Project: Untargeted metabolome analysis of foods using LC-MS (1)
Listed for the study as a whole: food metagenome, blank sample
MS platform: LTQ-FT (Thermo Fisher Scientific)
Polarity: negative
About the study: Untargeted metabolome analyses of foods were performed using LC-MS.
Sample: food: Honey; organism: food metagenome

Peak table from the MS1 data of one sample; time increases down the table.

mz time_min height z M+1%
941.251 10.62 1.3e4 2 59
635.978 10.62 1.2e4 - -
1147.184 10.62 1.1e4 - -
448.818 10.62 9.2e3 - -
977.152 10.62 9.2e3 - -
584.798 10.66 4.6e4 - -
613.806 10.66 3.8e4 - -
690.529 10.66 3.7e4 - -
552.428 10.66 2.5e4 - -
982.204 10.66 2.4e4 2 90
690.541 10.66 2.4e4 - -
904.661 10.66 2.4e4 - -
736.742 10.66 2.1e4 - -
500.839 10.66 1.9e4 - -
988.618 10.66 1.9e4 - -
652.783 10.66 1.7e4 - -
394.595 10.66 1.7e4 - -
1105.204 10.66 1.5e4 - -
1108.140 10.66 1.5e4 1 83
460.356 10.66 1.4e4 - -
567.992 10.66 1.4e4 - -
434.851 10.66 1.3e4 - -
925.711 10.66 1.3e4 - -
416.879 10.66 1.2e4 - -
888.688 10.66 1.1e4 - -
1020.130 10.66 1.0e4 - -
941.228 10.66 9.5e3 - -
432.853 10.69 4.2e4 - -
906.733 10.69 3.4e4 2 67
348.893 10.69 3.0e4 - -
820.701 10.69 2.9e4 - -
1006.590 10.69 2.8e4 - -
754.714 10.69 2.8e4 - -
1024.181 10.69 2.6e4 2 70
1090.548 10.69 2.2e4 - -
424.944 10.69 1.9e4 - -
1072.578 10.69 1.3e4 - -
527.072 10.69 8.6e3 - -
812.667 10.69 8.5e3 - -
1351.436 10.69 7.3e3 - -
1004.592 10.73 4.4e4 - -
838.673 10.73 3.5e4 - -
922.632 10.73 3.0e4 - -
1032.168 10.73 2.4e4 2 65
990.190 10.73 2.2e4 1 93
670.755 10.73 2.0e4 - -
518.811 10.73 1.8e4 - -
940.604 10.73 1.8e4 - -
394.573 10.73 1.7e4 - -
983.207 10.73 1.6e4 - -
366.865 10.73 1.6e4 - -
856.644 10.73 1.3e4 - -
986.139 10.73 1.3e4 - -
967.188 10.73 1.2e4 - -
1008.589 10.73 1.2e4 - -
896.128 10.73 1.2e4 - -
650.737 10.73 1.1e4 - -
196.946 10.73 1.0e4 - -
727.088 10.73 1.0e4 - -
1074.648 10.73 9.2e3 - -
703.705 10.73 7.3e3 - -
920.634 10.77 4.6e4 - -
602.770 10.77 3.4e4 - -
460.348 10.77 2.1e4 - -
1024.560 10.77 1.7e4 - -
949.213 10.77 1.7e4 - -
692.718 10.77 1.4e4 - -
658.724 10.77 1.4e4 - -
819.656 10.77 1.3e4 - -
448.259 10.77 1.1e4 - -
821.158 10.77 1.1e4 - -
1156.535 10.77 8.9e3 - -
1104.523 10.81 4.3e4 - -
280.906 10.81 4.2e4 - -
1106.522 10.81 3.8e4 - -
394.581 10.81 3.6e4 - -
1380.940 10.81 2.9e4 - -
424.936 10.81 2.8e4 - -
1088.550 10.81 2.6e4 - -
956.576 10.81 2.3e4 - -
747.118 10.81 2.3e4 - -
602.996 10.81 2.3e4 - -
943.159 10.81 2.3e4 - -
1190.481 10.81 2.3e4 - -
1027.116 10.81 2.2e4 2 66
778.176 10.81 1.9e4 2 73
946.593 10.81 1.8e4 2 61
620.740 10.81 1.6e4 - -
907.050 10.81 1.4e4 - -
1066.664 10.81 1.2e4 - -
1029.552 10.81 1.2e4 - -
368.281 10.81 1.2e4 - -
980.587 10.81 1.2e4 - -
1108.519 10.81 1.2e4 - -
1061.110 10.81 9.7e3 - -
1025.000 10.81 9.3e3 - -
989.571 10.81 7.6e3 - -
1040.536 10.85 3.4e4 - -
909.669 10.85 3.0e4 - -
450.825 10.85 2.8e4 - -
1120.497 10.85 2.7e4 - -
985.139 10.85 2.5e4 - -
872.617 10.85 2.4e4 - -
212.920 10.85 2.0e4 - -
972.550 10.85 2.0e4 - -
742.684 10.85 2.0e4 - -
298.878 10.85 1.9e4 - -
788.658 10.85 1.8e4 - -
644.020 10.85 1.8e4 - -
1188.482 10.85 1.8e4 - -
704.699 10.85 1.7e4 - -
1036.104 10.85 1.7e4 - -
957.015 10.85 1.4e4 1 78
826.642 10.85 1.4e4 - -
1114.013 10.85 9.6e3 - -
516.724 10.85 9.2e3 - -
902.183 10.85 9.0e3 - -
1054.511 10.88 3.8e4 - -
382.838 10.88 3.5e4 - -
424.931 10.88 3.1e4 - -
1122.496 10.88 2.8e4 - -
888.592 10.88 2.5e4 - -
1206.453 10.88 2.4e4 - -
1204.455 10.88 2.0e4 - -
636.714 10.88 2.0e4 - -
804.632 10.88 2.0e4 - -
904.116 10.88 1.9e4 2 116
720.673 10.88 1.8e4 - -
789.598 10.88 1.7e4 - -
1072.531 10.88 1.6e4 - -
1124.493 10.88 1.4e4 - -
991.009 10.88 1.0e4 - -
552.756 10.88 1.0e4 - -
954.080 10.92 4.2e4 1 63
949.027 10.92 2.6e4 - -
1030.053 10.92 2.1e4 1 87
1056.510 10.92 1.9e4 - -
834.011 10.92 1.8e4 - -
873.056 10.92 1.6e4 2 65
1077.081 10.92 1.6e4 2 73
1030.551 10.92 1.3e4 2 148
912.101 10.96 4.7e4 2 85
867.186 10.96 4.4e4 2 80
951.145 10.96 3.7e4 2 65
831.077 10.96 3.3e4 - -
1287.178 10.96 3.3e4 - -
993.124 10.96 2.9e4 2 88
862.135 10.96 2.8e4 2 56
988.073 10.96 2.8e4 - -
1035.103 10.96 2.6e4 - -
996.059 10.96 2.5e4 - -
1038.038 10.96 2.3e4 1 92
1069.097 10.96 1.9e4 - -
958.391 10.96 1.3e4 - -
909.166 11.00 4.0e4 1 57
747.619 11.00 2.7e4 - -
994.125 11.00 2.5e4 - -
789.097 11.00 2.5e4 - -
1397.347 11.00 2.4e4 - -
820.155 11.00 2.4e4 2 87
844.186 11.00 2.4e4 - -
1187.247 11.00 2.3e4 1 54
1157.216 11.00 1.6e4 - -
1073.259 11.04 4.6e4 1 51
1103.290 11.04 4.6e4 - -
802.205 11.04 3.9e4 - -
702.204 11.04 3.2e4 - -
1265.338 11.04 2.5e4 - -
960.951 11.04 2.4e4 - -
1378.876 11.04 2.3e4 - -
705.138 11.04 1.7e4 - -
737.223 11.08 4.8e4 1 39
705.182 11.08 3.8e4 - -
1235.304 11.08 3.8e4 1 65
1449.314 11.08 3.2e4 - -
1200.833 11.08 3.1e4 - -
911.212 11.08 2.8e4 - -
1216.325 11.08 2.7e4 2 103
1427.381 11.08 2.5e4 - -
1297.852 11.08 2.3e4 - -
520.711 11.08 2.0e4 - -
828.192 11.08 1.9e4 - -
954.993 11.08 1.6e4 - -
1475.436 11.12 4.9e4 1 55
613.756 11.12 4.7e4 - -
925.215 11.12 4.6e4 - -
786.209 11.12 4.4e4 2 76
867.235 11.12 3.3e4 2 57
552.395 11.12 3.1e4 - -
1255.373 11.12 3.1e4 2 120
679.202 11.12 2.6e4 - -
1240.393 11.12 2.5e4 - -
483.069 11.12 2.5e4 - -
1287.268 11.12 2.3e4 - -
679.183 11.12 2.2e4 - -
1359.326 11.12 2.1e4 - -
879.127 11.12 1.9e4 - -
663.189 11.12 1.6e4 - -
460.331 11.12 1.6e4 - -
566.044 11.12 1.4e4 - -
750.981 11.12 1.4e4 - -
564.273 11.12 1.3e4 - -
749.224 11.12 1.0e4 - -
424.932 11.16 3.6e4 - -
394.576 11.16 3.6e4 - -
1035.264 11.16 3.5e4 1 52
1078.345 11.16 3.5e4 - -
1233.398 11.16 3.4e4 - -
1281.858 11.16 3.3e4 - -
483.719 11.16 2.9e4 - -
1104.777 11.16 2.7e4 - -
1119.309 11.16 2.7e4 2 115
460.340 11.16 2.7e4 - -
1336.898 11.16 2.2e4 - -
519.583 11.16 2.0e4 - -
989.267 11.16 1.9e4 - -
767.234 11.16 1.8e4 - -
368.274 11.16 1.7e4 - -
450.221 11.16 1.2e4 - -
552.405 11.19 4.8e4 - -
916.299 11.19 4.2e4 1 46
1125.860 11.19 3.4e4 - -
920.658 11.19 2.9e4 - -
502.189 11.19 2.6e4 - -
460.343 11.19 2.5e4 - -
583.121 11.19 2.2e4 - -
707.214 11.19 1.9e4 - -
779.193 11.19 1.8e4 - -
564.715 11.19 1.8e4 - -
712.193 11.19 1.6e4 - -
368.270 11.19 1.5e4 - -
502.182 11.19 1.5e4 - -
448.537 11.19 1.4e4 - -
606.067 11.23 4.8e4 - -
421.071 11.23 4.2e4 - -
1371.382 11.23 3.4e4 - -
545.166 11.23 3.3e4 - -
587.176 11.23 3.3e4 - -
1038.787 11.23 3.2e4 - -
876.236 11.23 3.0e4 2 54
605.186 11.23 2.9e4 - -
501.141 11.23 2.8e4 - -
1371.886 11.23 2.4e4 - -
592.202 11.23 2.3e4 - -
1445.440 11.23 2.3e4 - -
562.508 11.23 2.2e4 - -
840.137 11.23 2.1e4 - -
1345.902 11.23 2.1e4 - -
1426.421 11.23 2.0e4 2 137
674.478 11.23 1.8e4 - -
448.257 11.23 1.4e4 - -
789.160 11.26 4.8e4 - -
932.293 11.26 4.4e4 - -
1209.337 11.26 3.3e4 2 102
424.940 11.26 3.2e4 - -
957.263 11.26 3.2e4 2 110
974.303 11.26 3.1e4 - -
1042.304 11.26 2.9e4 - -
446.147 11.26 2.7e4 - -
394.590 11.26 2.6e4 - -
1094.342 11.26 2.5e4 - -
495.107 11.26 2.3e4 - -
1298.862 11.26 2.0e4 2 157
795.212 11.26 1.8e4 - -
519.959 11.26 1.7e4 - -
556.159 11.26 1.7e4 - -
1103.269 11.26 1.4e4 - -
1363.413 11.26 1.4e4 - -
1047.289 11.29 4.4e4 2 110
560.318 11.29 3.8e4 - -
754.251 11.29 3.6e4 - -
1290.863 11.29 3.4e4 - -
633.120 11.29 3.2e4 - -
518.087 11.29 2.2e4 - -
1226.340 11.29 2.2e4 - -
930.314 11.29 2.0e4 - -
1493.448 11.29 2.0e4 1 86
547.146 11.29 1.9e4 - -
1307.361 11.29 1.8e4 - -
295.113 11.29 1.7e4 - -
842.103 11.29 1.7e4 - -
745.535 11.29 1.6e4 - -
1128.315 11.32 3.7e4 2 84
424.945 11.32 3.6e4 - -
846.063 11.32 3.5e4 - -
1218.342 11.32 3.4e4 2 125
1051.300 11.32 3.1e4 - -
740.235 11.32 3.1e4 - -
768.265 11.32 3.1e4 - -
1005.297 11.32 3.0e4 - -
517.135 11.32 3.0e4 - -
615.788 11.32 2.7e4 - -
479.848 11.32 2.6e4 - -
518.834 11.32 2.3e4 - -
480.489 11.32 2.3e4 - -
1429.376 11.32 2.2e4 - -
734.201 11.32 2.2e4 - -
624.192 11.32 2.0e4 - -
853.210 11.32 2.0e4 - -
1231.357 11.32 2.0e4 - -
786.240 11.32 1.9e4 - -
480.168 11.32 1.9e4 - -
457.163 11.32 1.7e4 - -
814.230 11.32 1.5e4 - -
520.084 11.32 1.3e4 - -
385.095 11.32 1.3e4 - -
561.192 11.36 4.6e4 - -
552.429 11.36 4.5e4 - -
673.216 11.36 4.3e4 - -
821.210 11.36 4.2e4 - -
966.269 11.36 4.0e4 1 26
1053.256 11.36 3.8e4 - -
394.595 11.36 3.7e4 - -
885.242 11.36 3.4e4 - -
847.059 11.36 3.4e4 - -
839.157 11.36 3.2e4 - -
518.460 11.36 3.2e4 - -
485.146 11.36 3.1e4 - -
1348.903 11.36 3.1e4 - -
613.687 11.36 3.0e4 - -
1039.295 11.36 2.8e4 - -
317.052 11.36 2.8e4 - -
460.360 11.36 2.6e4 - -
561.630 11.36 2.5e4 - -
1421.433 11.36 2.3e4 - -
502.210 11.36 2.2e4 - -
559.447 11.36 2.2e4 - -
966.770 11.36 2.1e4 - -
963.524 11.36 2.1e4 - -
549.174 11.36 2.1e4 - -
1137.277 11.36 2.0e4 - -
1347.397 11.36 2.0e4 - -
489.152 11.36 2.0e4 - -
517.342 11.36 1.9e4 - -
841.118 11.36 1.9e4 - -
520.335 11.36 1.7e4 - -
549.139 11.36 1.7e4 - -
559.883 11.36 1.6e4 - -
449.939 11.36 1.6e4 - -
321.080 11.36 1.6e4 - -
449.377 11.36 1.6e4 - -
954.575 11.36 1.4e4 - -
558.578 11.36 1.4e4 - -
537.571 11.36 1.0e4 - -
675.745 11.39 4.7e4 - -
1127.624 11.39 4.3e4 - -
563.831 11.39 4.2e4 - -
804.216 11.39 3.6e4 2 71
1343.864 11.39 2.9e4 - -
450.503 11.39 2.1e4 - -
652.186 11.39 2.1e4 - -
845.070 11.39 2.1e4 - -
1064.294 11.39 1.9e4 - -
1129.394 11.39 1.8e4 - -
1118.858 11.39 1.6e4 - -
527.069 11.39 1.3e4 - -
517.589 11.39 1.0e4 - -
516.971 11.43 4.9e4 - -
1308.372 11.43 4.4e4 2 109
1057.301 11.43 3.3e4 - -
481.131 11.43 3.2e4 - -
1121.280 11.43 3.2e4 1 63
622.212 11.43 2.9e4 - -
355.085 11.43 2.9e4 - -
920.672 11.43 2.7e4 - -
482.099 11.43 2.5e4 - -
1109.905 11.43 2.2e4 - -
977.315 11.43 2.1e4 - -
368.285 11.43 1.6e4 - -
516.722 11.43 1.3e4 - -
670.705 11.43 1.2e4 - -
407.092 11.43 1.2e4 - -
748.637 11.46 4.9e4 - -
975.274 11.46 4.9e4 2 104
552.413 11.46 4.4e4 - -
610.563 11.46 4.3e4 - -
1349.918 11.46 4.3e4 2 141
1398.398 11.46 4.1e4 1 67
403.106 11.46 3.7e4 - -
877.253 11.46 3.6e4 - -
966.111 11.46 3.1e4 - -
560.755 11.46 2.5e4 - -
723.192 11.46 2.4e4 - -
1154.324 11.46 2.3e4 - -
1398.900 11.46 2.3e4 2 119
481.776 11.46 1.7e4 - -
368.276 11.46 1.4e4 - -
642.157 11.46 1.4e4 - -
516.229 11.46 1.4e4 - -
601.145 11.46 1.2e4 - -
480.917 11.46 1.1e4 - -
1285.342 11.49 4.8e4 1 57
894.246 11.49 4.3e4 2 75
552.419 11.49 4.0e4 - -
245.042 11.49 3.4e4 - -
179.055 11.49 3.3e4 - -
671.959 11.49 3.1e4 - -
751.766 11.49 2.6e4 - -
1073.300 11.49 2.3e4 2 100
502.202 11.49 2.2e4 - -
